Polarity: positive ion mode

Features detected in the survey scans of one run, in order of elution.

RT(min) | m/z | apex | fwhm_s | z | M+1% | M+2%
15.23 | 628.509 | 1.5e1 | 5 | - | - | -
15.24 | 471.299 | 6.8e1 | 3 | - | - | -
15.24 | 142.992 | 5.3e1 | 14 | - | - | -
15.24 | 223.987 | 4.9e1 | 11 | - | - | -
15.24 | 824.485 | 4.1e1 | 5 | - | - | -
15.24 | 158.967 | 2.8e1 | 5 | - | - | -
15.24 | 504.425 | 1.5e1 | 4 | - | - | -
15.25 | 536.479 | 6.3e1 | 9 | - | - | -
15.25 | 510.467 | 5.0e1 | 7 | - | - | -
15.25 | 588.502 | 2.9e1 | 4 | - | - | -
15.25 | 272.111 | 2.6e1 | 3 | - | - | -
15.25 | 630.553 | 2.6e1 | 6 | - | - | -
15.25 | 542.536 | 2.3e1 | 4 | - | - | -
15.25 | 767.398 | 2.0e1 | 4 | - | - | -
15.25 | 544.455 | 1.8e1 | 4 | - | - | -
15.25 | 675.606 | 1.5e1 | 3 | - | - | -
15.26 | 101.513 | 3.8e1 | 20 | - | - | -
15.26 | 688.630 | 2.2e1 | 6 | - | - | -
15.26 | 492.416 | 1.5e1 | 4 | - | - | -
15.26 | 700.617 | 1.5e1 | 5 | - | - | -
15.26 | 622.574 | 4.2e1 | 8 | - | - | -
15.26 | 632.567 | 3.6e1 | 6 | - | - | -
15.26 | 616.534 | 2.6e1 | 7 | - | - | -
15.26 | 563.487 | 2.4e1 | 4 | - | - | -
15.26 | 535.467 | 2.3e1 | 14 | - | - | -
15.26 | 715.137 | 2.1e1 | 7 | - | - | -
15.26 | 422.331 | 1.9e1 | 4 | - | - | -
15.26 | 603.516 | 1.7e1 | 5 | - | - | -
15.27 | 427.276 | 5.0e1 | 3 | - | - | -
15.27 | 634.580 | 4.5e1 | 10 | - | - | -
15.27 | 512.487 | 4.3e1 | 15 | - | - | -
15.27 | 523.475 | 2.8e1 | 6 | - | - | -
15.27 | 537.487 | 2.7e1 | 4 | - | - | -
15.27 | 114.019 | 2.6e1 | 23 | - | - | -
15.27 | 154.978 | 2.6e1 | 5 | - | - | -
15.27 | 543.164 | 2.6e1 | 5 | - | - | -
15.27 | 586.490 | 2.4e1 | 14 | - | - | -
15.27 | 256.907 | 1.5e1 | 3 | - | - | -
15.28 | 546.468 | 3.4e1 | 12 | - | - | -
15.28 | 142.996 | 3.4e1 | 5 | - | - | -
15.28 | 484.450 | 2.9e1 | 10 | - | - | -
15.28 | 558.476 | 2.2e1 | 8 | - | - | -
15.28 | 968.478 | 1.8e1 | 6 | - | - | -
15.28 | 470.434 | 1.5e1 | 4 | - | - | -
15.29 | 110.023 | 5.7e1 | 39 | - | - | -
15.29 | 551.509 | 2.5e1 | 2 | - | - | -
15.30 | 596.561 | 4.4e1 | 4 | - | - | -
15.30 | 520.458 | 4.3e1 | 11 | - | - | -
15.30 | 600.500 | 3.3e1 | 6 | - | - | -
15.30 | 395.188 | 2.2e1 | 3 | - | - | -
15.30 | 103.963 | 1.7e1 | 10 | - | - | -
15.30 | 497.461 | 1.5e1 | 4 | - | - | -
15.31 | 574.492 | 4.0e1 | 5 | - | - | -
15.31 | 379.271 | 2.8e1 | 3 | - | - | -
15.31 | 644.560 | 2.7e1 | 6 | - | - | -
15.31 | 660.595 | 2.7e1 | 4 | - | - | -
15.31 | 556.539 | 2.5e1 | 6 | - | - | -
15.31 | 967.471 | 2.3e1 | 4 | - | - | -
15.31 | 583.564 | 2.1e1 | 4 | - | - | -
15.31 | 663.613 | 2.1e1 | 7 | - | - | -
15.31 | 492.423 | 1.6e1 | 6 | - | - | -
15.31 | 559.096 | 4.6e1 | 3 | - | - | -
15.31 | 505.220 | 3.7e1 | 8 | - | - | -
15.31 | 591.531 | 2.9e1 | 5 | - | - | -
15.31 | 581.545 | 2.9e1 | 5 | - | - | -
15.31 | 664.631 | 2.7e1 | 5 | - | - | -
15.31 | 567.524 | 2.7e1 | 9 | - | - | -
15.31 | 968.498 | 2.6e1 | 3 | - | - | -
15.31 | 528.525 | 1.7e1 | 4 | - | - | -
15.31 | 641.212 | 1.6e1 | 3 | - | - | -
15.32 | 485.264 | 3.5e1 | 5 | - | - | -
15.32 | 270.271 | 3.4e1 | 3 | - | - | -
15.32 | 595.557 | 2.9e1 | 5 | - | - | -
15.32 | 559.344 | 2.3e1 | 6 | - | - | -
15.33 | 600.375 | 4.1e1 | 5 | - | - | -
15.33 | 510.476 | 3.6e1 | 3 | - | - | -
15.33 | 602.530 | 3.3e1 | 5 | - | - | -
15.33 | 553.518 | 2.6e1 | 7 | - | - | -
15.33 | 765.434 | 2.0e1 | 2 | - | - | -
15.33 | 101.970 | 2.0e1 | 14 | - | - | -
15.34 | 564.511 | 6.2e1 | 8 | - | - | -
15.34 | 536.487 | 6.1e1 | 8 | - | - | -
15.34 | 608.569 | 4.7e1 | 4 | 1 | 48 | -
15.34 | 546.458 | 3.7e1 | 7 | 1 | 44 | -
15.34 | 413.238 | 2.6e1 | 4 | - | - | -
15.34 | 542.183 | 2.6e1 | 3 | - | - | -
15.35 | 427.280 | 6.5e1 | 4 | - | - | -
15.35 | 524.487 | 6.5e1 | 24 | 1 | 43 | -
15.35 | 540.512 | 4.2e1 | 3 | - | - | -
15.35 | 648.591 | 4.1e1 | 18 | 1 | 43 | -
15.35 | 138.983 | 3.7e1 | 10 | - | - | -
15.35 | 532.442 | 2.6e1 | 5 | - | - | -
15.35 | 539.503 | 2.6e1 | 7 | - | - | -
15.35 | 558.465 | 2.2e1 | 5 | - | - | -
15.35 | 561.476 | 1.9e1 | 4 | - | - | -
15.35 | 668.571 | 1.3e1 | 4 | - | - | -
15.36 | 604.544 | 4.8e1 | 4 | - | - | -
15.36 | 554.533 | 4.4e1 | 4 | 1 | 54 | -
15.36 | 658.567 | 2.4e1 | 9 | - | - | -
15.36 | 527.508 | 1.9e1 | 6 | - | - | -
